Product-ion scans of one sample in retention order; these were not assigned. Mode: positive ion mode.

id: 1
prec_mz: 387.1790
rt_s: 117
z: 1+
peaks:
51.016,5 / 55.047,3 / 77.029,40 / 78.033,3 /
79.045,43 / 91.044,10 / 93.059,6 / 103.042,25 /
105.058,100 / 106.060,10
$$$$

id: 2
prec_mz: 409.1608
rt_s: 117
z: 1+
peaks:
83.039,23 / 96.032,42 / 108.066,35 / 110.060,100 /
111.026,13 / 115.037,35 / 117.063,15 / 195.075,10 /
204.047,15 / 309.064,11
$$$$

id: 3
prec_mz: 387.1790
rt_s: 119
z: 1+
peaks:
51.017,5 / 77.030,48 / 78.032,6 / 79.046,40 /
80.049,5 / 88.011,7 / 103.042,17 / 105.059,100 /
106.062,11 / 119.039,3
$$$$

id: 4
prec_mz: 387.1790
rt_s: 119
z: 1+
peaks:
51.016,3 / 65.032,2 / 77.030,63 / 78.033,4 /
79.045,45 / 80.048,3 / 91.042,8 / 103.042,24 /
105.058,100 / 106.060,10
$$$$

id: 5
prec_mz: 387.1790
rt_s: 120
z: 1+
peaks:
51.032,3 / 55.062,4 / 77.051,48 / 78.055,5 /
79.068,40 / 80.069,4 / 91.070,8 / 103.071,16 /
105.088,100 / 106.091,13
$$$$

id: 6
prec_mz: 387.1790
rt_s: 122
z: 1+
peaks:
77.029,49 / 78.035,4 / 79.046,34 / 80.048,3 /
91.042,6 / 103.042,18 / 104.047,3 / 105.058,100 /
106.061,10 / 142.060,2
$$$$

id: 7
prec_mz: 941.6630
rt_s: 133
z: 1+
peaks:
121.063,11 / 243.062,13 / 316.316,10 / 323.214,9 /
441.130,9 / 535.427,9 / 746.594,8 / 923.646,15 /
924.651,20 / 941.655,100
$$$$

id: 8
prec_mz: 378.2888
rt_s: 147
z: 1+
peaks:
55.049,52 / 92.038,24 / 93.046,26 / 107.049,29 /
119.048,10 / 167.055,100 / 168.062,60 / 169.066,12 /
184.080,58 / 185.082,10
$$$$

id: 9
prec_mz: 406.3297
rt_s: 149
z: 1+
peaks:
57.080,13 / 58.083,3 / 65.051,3 / 68.061,2 /
70.077,14 / 88.090,7 / 91.070,100 / 92.073,13 /
102.107,3 / 157.098,2
$$$$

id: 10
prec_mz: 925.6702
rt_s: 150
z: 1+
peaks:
153.112,53 / 235.209,47 / 239.203,69 / 243.101,100 /
322.296,63 / 408.384,49 / 449.436,58 / 493.469,47 /
535.521,47 / 729.719,74
$$$$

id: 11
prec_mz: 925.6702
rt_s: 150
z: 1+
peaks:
109.081,82 / 243.108,100 / 257.120,61 / 407.386,75 /
450.439,59 / 493.474,49 / 535.529,68 / 729.725,75 /
729.755,53 / 730.740,60
$$$$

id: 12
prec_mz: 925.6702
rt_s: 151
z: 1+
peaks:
153.114,59 / 235.210,39 / 239.207,44 / 243.103,100 /
321.297,55 / 407.381,47 / 408.388,35 / 535.517,70 /
579.565,40 / 729.727,62
$$$$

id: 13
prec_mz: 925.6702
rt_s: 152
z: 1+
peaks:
67.014,75 / 153.085,99 / 243.062,88 / 257.074,95 /
321.227,83 / 449.359,90 / 493.383,100 / 536.429,68 /
729.586,88 / 907.658,90
$$$$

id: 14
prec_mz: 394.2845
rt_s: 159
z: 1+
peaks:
55.047,45 / 80.039,27 / 92.039,47 / 93.047,84 /
106.040,42 / 107.048,100 / 134.032,29 / 167.053,29 /
183.071,98 / 184.079,95
$$$$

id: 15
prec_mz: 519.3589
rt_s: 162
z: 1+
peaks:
106.065,9 / 118.063,29 / 132.079,91 / 133.082,9 /
144.080,20 / 145.087,12 / 158.094,18 / 159.101,24 /
174.126,100 / 175.128,10
$$$$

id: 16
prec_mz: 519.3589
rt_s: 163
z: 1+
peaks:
106.065,11 / 117.057,8 / 118.064,27 / 132.080,70 /
144.078,25 / 145.085,21 / 158.093,18 / 159.102,22 /
174.127,100 / 175.129,17
$$$$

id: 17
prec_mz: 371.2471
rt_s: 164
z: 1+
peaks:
157.088,14 / 158.093,7 / 182.093,5 / 183.096,4 /
184.110,8 / 185.115,3 / 325.165,8 / 339.185,100 /
340.188,31 / 341.193,7
$$$$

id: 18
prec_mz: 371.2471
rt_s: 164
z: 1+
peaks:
157.087,20 / 158.095,4 / 181.081,3 / 182.096,10 /
184.113,11 / 324.156,3 / 325.166,9 / 339.186,100 /
340.188,30 / 341.188,6
$$$$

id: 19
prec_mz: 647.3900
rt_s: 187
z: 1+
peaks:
69.069,72 / 71.047,100 / 83.051,57 / 88.072,37 /
114.087,60 / 121.066,45 / 183.086,56 / 239.142,32 /
316.089,27 / 573.328,81
$$$$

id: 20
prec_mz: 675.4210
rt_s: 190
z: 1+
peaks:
67.051,16 / 71.058,18 / 97.022,18 / 100.116,23 /
133.100,21 / 135.076,23 / 157.086,18 / 174.126,100 /
175.128,13 / 347.239,18
$$$$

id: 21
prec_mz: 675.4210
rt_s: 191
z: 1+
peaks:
71.083,28 / 119.048,39 / 121.059,29 / 132.075,42 /
142.121,65 / 174.127,100 / 175.130,46 / 311.307,28 /
448.263,52 / 517.103,38
$$$$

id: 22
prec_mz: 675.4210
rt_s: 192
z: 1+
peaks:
55.054,26 / 61.026,17 / 69.033,19 / 69.065,29 /
85.026,44 / 88.073,70 / 94.076,12 / 111.039,35 /
115.052,20 / 174.125,100
$$$$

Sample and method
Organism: Antarctic bacteria
Instrument: Agilent QTOF
Run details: treatment: lipopolysaccharide (LPS); medium: IMA
Dataset: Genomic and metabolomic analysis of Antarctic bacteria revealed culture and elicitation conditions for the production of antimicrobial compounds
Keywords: Metabolome, Antarctic, Bacteria
MassIVE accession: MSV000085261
